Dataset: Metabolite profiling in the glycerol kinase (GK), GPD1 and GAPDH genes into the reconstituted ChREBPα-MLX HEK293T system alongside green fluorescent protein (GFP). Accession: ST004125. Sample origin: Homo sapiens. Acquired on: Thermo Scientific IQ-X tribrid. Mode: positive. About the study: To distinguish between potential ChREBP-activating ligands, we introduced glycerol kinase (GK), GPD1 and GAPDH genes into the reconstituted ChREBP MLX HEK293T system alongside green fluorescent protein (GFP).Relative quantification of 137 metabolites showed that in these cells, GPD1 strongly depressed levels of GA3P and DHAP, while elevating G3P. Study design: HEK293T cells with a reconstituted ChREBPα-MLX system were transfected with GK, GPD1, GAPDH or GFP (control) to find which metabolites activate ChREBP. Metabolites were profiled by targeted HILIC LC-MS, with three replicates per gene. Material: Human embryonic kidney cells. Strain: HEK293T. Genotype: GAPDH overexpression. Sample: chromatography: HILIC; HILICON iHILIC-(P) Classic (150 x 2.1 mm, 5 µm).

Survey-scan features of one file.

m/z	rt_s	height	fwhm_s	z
247.167	620	9.3e4	52	-
298.097	620	9.2e4	8	-
100.076	620	8.9e4	11	-
277.095	620	8.2e4	6	-
969.193	620	8.1e4	9	-
399.145	620	8.0e4	6	-
220.118	620	7.8e4	8	-
131.118	620	7.6e4	9	-
383.218	620	7.6e4	6	-
204.087	620	7.5e4	6	-
141.066	620	7.2e4	65	-
89.071	620	6.8e4	17	-
144.066	620	6.5e4	55	-
334.082	620	6.0e4	28	-
189.135	620	6.0e4	5	-
179.064	620	5.8e4	35	-
225.160	620	5.6e4	11	-
120.102	620	5.6e4	20	-
170.081	620	5.6e4	6	-
94.930	620	5.5e4	11	-
156.139	620	5.4e4	70	-
133.061	620	5.3e4	47	-
109.076	620	5.3e4	8	-
187.108	620	5.0e4	17	-
240.160	620	4.9e4	66	-
279.677	620	4.8e4	9	-
169.097	620	4.6e4	68	-
110.071	620	4.5e4	13	-
106.086	620	4.3e4	13	-
205.086	620	4.3e4	13	-
419.316	620	4.3e4	14	-
158.081	620	4.2e4	22	-
309.218	620	4.0e4	68	-
308.187	620	3.9e4	65	-
98.071	621	5.3e5	11	-
85.076	621	5.4e4	8	-
103.087	621	4.9e4	8	-
416.916	623	4.0e4	9	-
230.104	625	1.6e5	44	-
251.167	625	1.1e5	20	-
344.050	625	7.4e4	8	-
229.097	625	5.2e4	31	-
513.096	625	4.8e4	6	-
340.020	625	4.7e4	14	-
228.117	625	4.5e4	36	-
127.050	625	4.2e4	70	-
102.066	625	4.1e4	155	-
306.094	626	4.6e5	8	1
228.087	626	1.4e5	50	-
378.960	626	1.3e5	11	-
76.076	626	1.1e5	14	-
263.088	626	9.8e4	8	-
702.980	626	5.8e4	11	-
718.956	626	5.7e4	11	-
362.986	626	3.9e4	11	-
322.993	628	6.4e5	9	1
505.962	628	6.0e5	8	1
204.033	628	2.1e5	13	-
112.051	628	1.8e5	14	-
681.000	628	1.8e5	9	1
845.959	628	1.0e5	8	1
250.033	628	9.9e4	8	-
522.989	628	4.7e4	8	-
250.023	628	4.3e4	8	-
162.113	629	2.9e5	6	-
186.022	629	1.6e5	9	-
823.989	629	1.3e5	8	1
232.028	629	1.1e5	11	-
341.004	631	5.2e5	11	1
228.089	631	9.0e4	61	-
358.031	631	4.6e4	8	-
352.093	631	4.4e4	16	-
347.983	632	4.1e4	13	-
258.663	634	9.3e4	11	2
228.110	634	7.4e4	13	-
101.107	634	4.6e4	27	-
287.994	634	4.1e4	8	-
285.198	636	6.8e4	16	2
250.082	636	4.5e4	27	-
424.103	637	3.8e5	8	1
387.261	637	5.2e4	13	-
353.004	639	5.1e4	10	-
98.071	640	2.7e5	5	-
103.087	640	6.9e4	6	-
85.076	640	6.1e4	6	-
350.229	642	5.4e4	13	-
405.011	645	5.4e5	10	1
598.069	645	2.8e5	10	1
364.204	645	2.0e5	10	2
618.998	645	1.2e5	10	1
422.037	645	8.4e4	10	-
581.043	645	5.8e4	10	-
162.113	647	5.6e5	6	-
258.111	647	2.8e5	6	-
204.124	647	2.0e5	6	-
146.118	647	9.3e4	6	-
603.024	647	4.9e4	8	-
156.077	648	1.5e5	22	1
309.166	648	5.5e4	17	-
234.077	650	5.0e4	27	-
116.073	650	3.9e4	40	-
406.147	651	4.1e4	8	-
459.618	655	1.1e5	8	2
561.954	655	8.2e4	11	-
562.995	655	5.2e4	10	-
390.960	655	5.0e4	11	-
918.228	655	4.5e4	8	-
162.113	656	5.6e5	6	-
563.979	656	5.5e5	10	1
545.969	656	4.5e5	10	1
204.123	656	1.7e5	6	-
146.118	656	9.4e4	6	-
192.123	656	5.1e4	17	-
98.071	658	2.8e5	6	-
103.087	658	6.2e4	6	-
85.076	658	5.7e4	6	-
444.032	658	4.7e4	8	-
203.162	661	1.2e5	11	-
158.129	661	7.8e4	11	-
250.988	661	6.9e4	6	-
399.901	661	4.8e4	13	-
103.087	664	9.1e4	6	-
85.076	664	7.8e4	6	-
87.092	664	7.1e4	8	-
204.148	666	2.9e5	13	-
126.055	666	6.2e4	108	-
447.983	666	5.1e4	8	-
129.102	666	4.5e4	18	-
135.077	666	4.5e4	48	-
143.082	666	4.5e4	77	-
188.176	667	3.6e5	18	1
147.113	667	1.2e5	14	-
94.930	667	6.9e4	16	-
160.902	667	6.1e4	26	-
421.174	667	4.6e4	23	-
176.876	667	4.5e4	28	-
371.266	671	9.5e4	13	1
238.637	671	6.3e4	11	-
186.137	671	5.7e4	10	-
98.071	674	3.7e5	6	-
248.143	674	1.3e5	16	1
87.092	677	4.6e4	10	-
338.526	679	4.4e4	11	3
100.112	680	1.5e5	35	-
160.076	680	1.5e5	18	1
177.103	680	6.2e4	19	-
233.655	682	3.1e5	10	2
130.086	682	1.9e5	11	1
137.071	682	7.6e4	13	-
744.864	682	4.5e4	10	-
744.682	682	4.2e4	16	-
744.773	682	4.1e4	10	-
819.049	682	4.1e4	8	-
189.150	687	4.3e4	11	-
162.113	688	1.2e5	7	-
220.647	692	9.0e4	18	2
475.054	692	5.2e4	8	-
115.087	693	4.8e5	11	1
214.647	693	1.4e5	11	2
70.065	693	1.3e5	13	-
250.051	695	3.1e5	14	1
266.056	695	1.1e5	14	-
779.611	695	6.9e4	29	-
191.139	695	5.9e4	12	-
571.152	695	5.8e4	9	-
250.082	695	5.2e4	14	-
234.077	695	4.8e4	14	-
228.087	695	4.2e4	11	-
715.062	695	4.1e4	9	-
665.129	696	3.8e5	8	1
184.074	696	3.4e5	11	1
286.056	696	2.4e5	8	-
681.103	696	2.4e5	8	1
247.094	696	2.0e5	8	1
276.072	696	1.8e5	8	-
194.085	696	1.4e5	14	-
213.099	696	1.3e5	14	-
190.108	696	1.3e5	11	-
367.135	696	1.2e5	8	-
258.061	696	1.1e5	8	-
214.091	696	7.6e4	13	-
779.520	696	7.5e4	17	-
857.472	696	6.9e4	6	-
779.429	696	6.6e4	14	-
425.141	696	6.4e4	6	-
719.059	696	6.3e4	8	-
308.092	696	6.2e4	9	-
260.186	696	6.0e4	8	-
703.085	696	5.8e4	8	-
587.126	696	5.6e4	9	1
148.061	696	5.5e4	9	-
571.122	696	5.3e4	8	-
397.989	696	4.9e4	9	-
555.147	696	4.8e4	8	-
80.518	696	4.6e4	8	-
382.015	696	4.4e4	12	-
80.520	696	4.1e4	8	-
85.076	698	2.0e5	14	-
204.123	698	4.9e4	6	-
258.110	698	4.3e4	9	-
103.087	699	2.0e5	12	-
87.092	699	1.5e5	8	-
343.235	699	1.1e5	12	1
140.082	699	8.4e4	6	-
857.371	699	7.9e4	6	-
126.103	699	7.8e4	9	-
119.082	699	7.6e4	12	-
779.703	699	7.2e4	11	-
100.063	699	6.0e4	9	-
111.092	699	5.9e4	17	-
128.118	699	5.9e4	9	-
196.119	699	5.3e4	12	-
137.082	699	4.7e4	12	-
179.093	699	4.0e4	9	-
99.079	699	3.9e4	14	-
179.129	703	3.8e5	11	2
779.793	703	5.7e4	34	-
373.245	709	5.5e4	15	1
714.644	712	6.2e4	16	-
714.728	712	6.0e4	23	-
714.561	712	5.0e4	21	3
189.135	716	6.5e5	11	1
213.640	716	2.2e5	10	2
714.477	716	4.4e4	29	3
144.102	717	2.1e5	13	1
72.081	717	9.9e4	31	-
485.309	717	6.7e4	11	1
428.037	719	4.2e4	11	-
188.140	721	7.6e4	11	-
199.132	722	1.0e5	13	2
186.124	730	7.4e4	13	2
255.098	732	3.5e5	15	1
176.876	734	4.0e4	34	-
160.902	735	6.2e4	34	-
94.930	735	4.0e4	50	-
274.960	743	4.2e4	11	-
136.062	745	3.4e5	52	-
278.863	745	8.2e4	11	-
300.845	745	3.9e4	11	-
84.081	748	5.5e5	6	-
189.135	748	4.0e4	13	-
216.632	750	3.0e5	10	2
147.105	750	4.7e4	10	-
102.091	751	4.1e5	16	-
128.071	751	3.0e5	16	-
99.092	751	1.6e5	11	-
99.092	760	5.8e5	8	1
129.102	760	5.6e5	13	1
90.091	760	5.3e5	10	-
102.128	760	3.7e5	134	1
88.112	760	2.4e5	133	-
194.118	760	2.4e5	14	-
85.065	760	2.3e5	8	-
100.076	760	2.3e5	10	-
202.180	760	2.2e5	14	1
158.154	760	1.8e5	14	1
101.107	760	1.2e5	8	-
111.092	760	1.1e5	10	-
195.123	760	1.0e5	10	-
247.167	760	9.4e4	10	-
155.154	760	9.1e4	8	-
228.113	760	8.9e4	10	-
141.066	760	8.0e4	10	-
82.065	760	7.4e4	10	-
165.113	760	7.3e4	10	-
169.095	760	7.3e4	11	-
188.176	760	7.1e4	10	-
126.103	760	6.7e4	8	-
308.091	760	6.0e4	10	-
224.128	760	5.9e4	10	-
131.081	760	5.5e4	10	-
109.076	760	5.4e4	16	-
139.123	760	5.3e4	6	-
146.165	760	5.1e4	6	-
315.188	760	5.0e4	6	-
118.089	760	4.7e4	8	-
115.063	760	4.6e4	8	-
239.149	760	4.5e4	10	-
201.160	760	4.3e4	10	-
110.060	760	4.2e4	10	-
273.654	763	6.9e5	10	2
194.085	763	5.2e5	10	1
184.074	763	3.3e5	10	-
83.060	763	3.0e5	10	-
104.107	763	3.0e5	10	-
266.056	763	2.9e5	8	1
268.104	763	2.7e5	13	-
185.069	763	2.5e5	16	-
90.055	763	2.5e5	13	-
250.082	763	1.5e5	6	-
100.112	763	1.5e5	16	-
371.316	763	1.4e5	8	1
147.107	763	1.4e5	11	-
366.194	763	1.3e5	10	2
120.102	763	1.3e5	31	-
340.190	763	1.2e5	10	-
117.102	763	1.1e5	10	-
86.060	763	1.1e5	13	-
147.077	763	1.1e5	129	-
156.077	763	1.1e5	13	-
190.107	763	1.0e5	6	-
159.077	763	1.0e5	13	-
133.097	763	1.0e5	11	-
546.300	763	9.7e4	10	-
330.675	763	9.4e4	10	-
234.077	763	9.3e4	8	-
111.055	763	8.2e4	14	-
86.097	763	8.1e4	14	-
147.105	763	7.9e4	10	-
207.051	763	7.9e4	10	-
306.264	763	7.3e4	5	-
188.140	763	6.5e4	10	-
290.241	763	5.9e4	8	-
245.143	763	5.5e4	8	-
130.092	763	5.4e4	13	-
302.165	763	5.3e4	10	-
133.080	763	5.1e4	39	-
89.071	763	4.9e4	13	-
400.245	763	4.9e4	8	-
223.025	763	4.8e4	16	-
191.077	763	4.7e4	8	-
421.174	763	4.7e4	14	-
97.040	763	4.6e4	14	-
147.122	763	4.6e4	11	-
75.100	763	4.6e4	5	-
145.097	763	4.3e4	10	-
156.138	763	4.2e4	16	-
97.991	763	4.1e4	14	-
200.637	763	4.1e4	8	-
174.124	763	4.1e4	8	-
260.186	763	4.1e4	8	-
130.081	763	4.0e4	16	-
92.037	763	4.0e4	16	-
207.092	763	4.0e4	8	-
337.900	769	1.4e5	8	-
127.098	774	2.0e5	5	-
157.170	776	4.7e5	50	1
176.116	776	2.5e5	14	-
88.076	776	1.9e5	23	-
175.110	776	1.4e5	13	-
175.126	776	1.3e5	13	-
279.094	776	1.1e5	13	-
117.066	776	7.3e4	129	-
150.055	776	6.3e4	126	-
279.159	776	5.6e4	13	-
121.966	776	5.4e4	129	-
130.050	776	5.1e4	128	-
97.076	776	4.5e4	133	-
308.092	776	4.5e4	6	-
125.107	776	4.4e4	115	-
132.066	776	4.3e4	29	-
230.104	776	4.1e4	13	-
386.207	777	2.1e5	13	1
158.093	777	9.0e4	13	1
402.212	777	8.3e4	10	-
197.101	777	4.9e4	11	-
157.109	777	4.7e4	13	-
349.231	777	4.5e4	11	-
85.076	780	1.3e5	6	-
101.071	780	1.2e5	11	-
81.045	780	1.2e5	115	-
103.087	780	1.0e5	6	-
87.092	780	7.1e4	6	-
113.071	780	6.1e4	14	-
100.063	780	5.8e4	11	-
128.082	780	5.7e4	19	-
99.079	780	4.2e4	11	-
292.198	780	4.2e4	6	-
290.269	780	4.2e4	11	-
196.119	780	4.0e4	11	-
112.087	782	5.9e5	13	1
136.062	782	4.3e5	37	-
132.077	782	2.8e5	14	-
83.060	782	2.1e5	11	1
99.055	782	2.0e5	131	-
70.065	782	1.9e5	13	-
213.075	782	1.2e5	11	-
129.114	782	1.2e5	11	-
145.109	782	1.1e5	13	-
174.088	782	1.1e5	11	1
173.104	782	8.8e4	11	-
306.264	782	5.8e4	11	-
146.093	782	5.4e4	11	-
175.108	782	4.8e4	13	-
114.055	782	4.5e4	115	-
136.062	797	4.5e5	31	-
120.066	797	3.5e5	131	-
289.238	797	2.9e5	100	-
132.102	797	1.7e5	129	-
168.066	797	1.2e5	131	-
74.060	797	1.2e5	115	-
72.081	797	1.1e5	115	-
247.094	797	9.3e4	96	-
129.066	797	8.6e4	115	-
126.055	797	6.7e4	99	-
113.107	797	6.4e4	117	-
421.174	797	5.9e4	91	-
167.082	797	5.4e4	100	-
146.081	797	5.4e4	129	-
115.123	797	5.2e4	100	-
